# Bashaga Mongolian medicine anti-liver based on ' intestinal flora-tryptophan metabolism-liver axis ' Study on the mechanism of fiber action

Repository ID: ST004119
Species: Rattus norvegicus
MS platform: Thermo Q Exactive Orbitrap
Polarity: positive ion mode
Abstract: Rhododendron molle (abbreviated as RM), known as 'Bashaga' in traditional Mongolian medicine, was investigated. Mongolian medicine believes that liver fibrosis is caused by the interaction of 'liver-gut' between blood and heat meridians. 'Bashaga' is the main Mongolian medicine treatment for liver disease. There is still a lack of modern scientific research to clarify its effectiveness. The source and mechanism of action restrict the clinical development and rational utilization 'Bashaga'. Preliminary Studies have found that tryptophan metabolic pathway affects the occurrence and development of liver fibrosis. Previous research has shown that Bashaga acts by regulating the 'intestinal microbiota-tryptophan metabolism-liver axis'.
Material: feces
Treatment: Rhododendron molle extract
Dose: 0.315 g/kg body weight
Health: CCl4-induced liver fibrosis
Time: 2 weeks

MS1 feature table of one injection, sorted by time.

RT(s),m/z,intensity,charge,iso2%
71,272.9026,9.2e5,-,-
71,300.8972,8.8e5,-,-
71,230.9274,8.2e5,-,-
71,174.0248,7.5e5,-,-
71,398.9051,7.4e5,-,-
71,134.9989,7.0e5,-,-
71,284.9251,7.0e5,-,-
71,332.9634,5.8e5,-,-
71,200.9377,5.5e5,-,-
71,246.9784,5.4e5,-,-
71,133.0166,5.0e5,-,-
71,373.9447,4.9e5,-,-
71,129.0149,4.7e5,-,-
71,171.0433,4.3e5,-,-
71,262.0065,4.2e5,-,-
71,108.9616,3.8e5,-,-
71,404.8937,3.7e5,-,-
71,272.9420,3.4e5,-,-
71,248.9379,3.1e5,-,-
71,273.9035,3.0e5,-,-
71,362.8807,3.0e5,-,-
71,176.9332,2.9e5,-,-
71,114.0403,2.9e5,-,-
73,109.0764,8.9e5,-,-
73,215.1502,4.6e5,-,-
73,146.9965,3.7e5,-,-
73,266.9107,2.9e5,-,-
73,186.1601,2.9e5,-,-
73,290.9132,2.9e5,-,-
75,129.1387,1.7e6,-,-
75,148.1091,2.6e5,-,-
75,204.1343,2.0e5,-,-
78,189.1598,1.8e6,-,-
78,215.0876,1.6e6,-,-
78,239.1501,1.3e6,1,-
78,198.0873,1.1e6,-,-
78,139.9147,9.2e5,-,-
78,247.0374,5.1e5,-,-
78,284.9922,4.7e5,-,-
78,333.0227,4.7e5,-,-
